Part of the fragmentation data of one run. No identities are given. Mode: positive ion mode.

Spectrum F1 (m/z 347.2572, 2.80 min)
185.114;1.000
133.065;0.120
186.121;0.114
195.099;0.107
137.059;0.083
345.264;0.068
270.124;0.062
282.166;0.062
295.187;0.062
317.163;0.062

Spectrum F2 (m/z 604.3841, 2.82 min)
587.328;1.000
588.328;0.464
589.327;0.137
133.086;0.117
177.111;0.113
543.300;0.085
265.139;0.082
287.147;0.078
155.070;0.076
481.290;0.072

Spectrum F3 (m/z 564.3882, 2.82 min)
547.333;1.000
548.335;0.197
177.115;0.183
133.088;0.167
265.174;0.092
459.275;0.089
243.123;0.086
267.158;0.086
504.301;0.081
103.041;0.078

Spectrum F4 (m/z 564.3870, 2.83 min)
547.332;1.000
133.086;0.365
548.337;0.324
503.307;0.198
265.167;0.196
177.111;0.180
181.051;0.163
221.137;0.163
283.177;0.104
114.091;0.102

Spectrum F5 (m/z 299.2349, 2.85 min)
257.248;1.000
239.237;0.457
258.252;0.252
290.708;0.228
240.239;0.186
275.257;0.171
282.196;0.100
291.204;0.100
95.085;0.097
109.101;0.097

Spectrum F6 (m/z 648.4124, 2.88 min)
631.351;1.000
632.354;0.587
633.362;0.259
111.046;0.254
125.061;0.201
337.108;0.201
133.084;0.185
99.044;0.180
261.131;0.175
221.145;0.169

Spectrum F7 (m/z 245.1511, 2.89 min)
125.095;1.000
171.103;0.856
189.110;0.712
227.127;0.577
151.078;0.356
161.096;0.317
111.041;0.240
191.109;0.240
184.106;0.231
105.067;0.221

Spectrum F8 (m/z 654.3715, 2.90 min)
652.409;1.000
635.390;0.394
181.047;0.356
337.104;0.356
395.196;0.289
606.535;0.289
591.353;0.279
193.176;0.250
285.128;0.240
323.139;0.240

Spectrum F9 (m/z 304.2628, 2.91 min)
267.161;1.000
191.109;0.788
262.049;0.788
285.275;0.788
185.148;0.727
212.200;0.727
105.071;0.697
149.968;0.697
233.158;0.697
258.054;0.697

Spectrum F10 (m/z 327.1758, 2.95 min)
285.278;1.000
137.059;0.277
286.281;0.251
267.268;0.249
303.294;0.226
163.133;0.155
133.068;0.141
291.100;0.119
109.104;0.110
111.115;0.102

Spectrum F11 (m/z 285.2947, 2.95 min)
191.181;1.000
253.146;0.980
279.052;0.837
121.101;0.796
261.043;0.775
107.084;0.653
225.114;0.551
270.189;0.551
113.106;0.531
154.120;0.510

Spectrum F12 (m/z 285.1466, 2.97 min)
114.094;1.000
247.242;0.529
103.076;0.494
117.090;0.391
253.144;0.356
137.097;0.299
240.159;0.287
247.926;0.276
165.098;0.264
187.109;0.264

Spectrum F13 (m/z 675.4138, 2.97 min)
672.450;1.000
177.113;0.840
489.202;0.760
393.214;0.653
133.089;0.627
239.149;0.507
155.067;0.480
227.056;0.480
666.370;0.387
153.090;0.360

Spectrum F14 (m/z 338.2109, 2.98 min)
133.088;1.000
316.180;0.533
329.185;0.400
155.068;0.389
219.122;0.322
327.201;0.289
241.136;0.283
263.077;0.256
329.692;0.250
336.184;0.250

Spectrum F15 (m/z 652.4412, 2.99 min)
635.383;1.000
133.086;0.420
393.186;0.399
636.382;0.368
285.130;0.249
591.357;0.207
307.146;0.176
633.346;0.176
221.133;0.166
309.166;0.161

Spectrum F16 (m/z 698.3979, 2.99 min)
696.440;1.000
679.409;0.415
324.105;0.329
638.296;0.329
683.339;0.329
133.084;0.317
137.064;0.317
307.201;0.317
353.218;0.317
334.201;0.305

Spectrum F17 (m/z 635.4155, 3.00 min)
177.112;1.000
133.086;0.769
397.241;0.289
391.167;0.279
591.360;0.279
221.137;0.245
161.118;0.221
309.193;0.221
265.163;0.211
393.188;0.186

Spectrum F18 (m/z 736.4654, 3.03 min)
719.406;1.000
720.402;0.853
177.111;0.362
353.095;0.328
258.080;0.310
691.625;0.250
721.414;0.233
561.222;0.216
259.212;0.207
133.089;0.198

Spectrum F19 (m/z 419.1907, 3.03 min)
205.086;1.000
265.106;0.402
235.096;0.391
217.085;0.383
206.091;0.379
173.057;0.353
145.065;0.345
167.071;0.333
190.064;0.326
383.150;0.314

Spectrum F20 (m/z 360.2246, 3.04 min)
163.074;1.000
133.086;0.578
241.136;0.372
219.121;0.348
343.156;0.348
263.149;0.333
307.179;0.318
155.072;0.294
197.112;0.274
195.122;0.250

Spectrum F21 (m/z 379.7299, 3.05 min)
371.198;1.000
248.139;0.726
368.720;0.387
360.708;0.305
360.207;0.283
372.200;0.278
189.113;0.267
373.214;0.206
371.703;0.199
369.220;0.172

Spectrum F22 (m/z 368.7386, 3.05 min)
360.207;1.000
236.140;0.894
237.142;0.336
367.208;0.298
218.129;0.267
367.181;0.226
351.199;0.216
360.707;0.202
285.159;0.178
263.148;0.147

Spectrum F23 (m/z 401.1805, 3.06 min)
211.093;1.000
133.085;0.213
167.072;0.195
155.097;0.183
217.087;0.170
399.162;0.152
383.156;0.150
247.102;0.147
230.117;0.132
177.114;0.127

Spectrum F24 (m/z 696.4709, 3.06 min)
679.410;1.000
680.420;0.426
133.088;0.303
678.391;0.290
351.181;0.245
635.384;0.207
202.080;0.187
265.163;0.181
482.186;0.174
181.046;0.168

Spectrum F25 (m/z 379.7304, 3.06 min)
248.140;1.000
171.102;0.618
189.111;0.429
249.142;0.256
150.066;0.191
133.085;0.171
149.060;0.133
166.088;0.112
219.126;0.097
142.077;0.092

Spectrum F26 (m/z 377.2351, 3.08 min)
171.101;1.000
189.112;0.891
248.140;0.351
125.096;0.179
190.115;0.079
97.101;0.068
172.105;0.062
133.086;0.038
143.107;0.038
177.116;0.038

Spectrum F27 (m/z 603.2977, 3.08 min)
415.163;1.000
245.070;0.432
227.058;0.284
416.167;0.207
263.080;0.180
209.048;0.166
246.075;0.111
417.165;0.070
228.061;0.064
153.023;0.059

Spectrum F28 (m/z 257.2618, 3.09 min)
103.076;1.000
117.089;0.571
219.209;0.543
167.146;0.429
237.156;0.381
153.127;0.371
97.099;0.343
207.137;0.343
97.042;0.305
225.150;0.257

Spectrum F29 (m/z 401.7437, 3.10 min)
393.211;1.000
393.712;0.620
382.221;0.408
274.139;0.354
382.722;0.352
390.734;0.306
307.171;0.233
211.093;0.225
391.233;0.190
394.217;0.187

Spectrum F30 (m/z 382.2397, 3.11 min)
133.085;1.000
373.214;0.828
177.111;0.615
263.148;0.474
373.716;0.453
362.723;0.406
285.162;0.344
197.112;0.240
219.128;0.240
195.124;0.234

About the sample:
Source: Homo sapiens
Acquired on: maXis
Material: skin swab
Study: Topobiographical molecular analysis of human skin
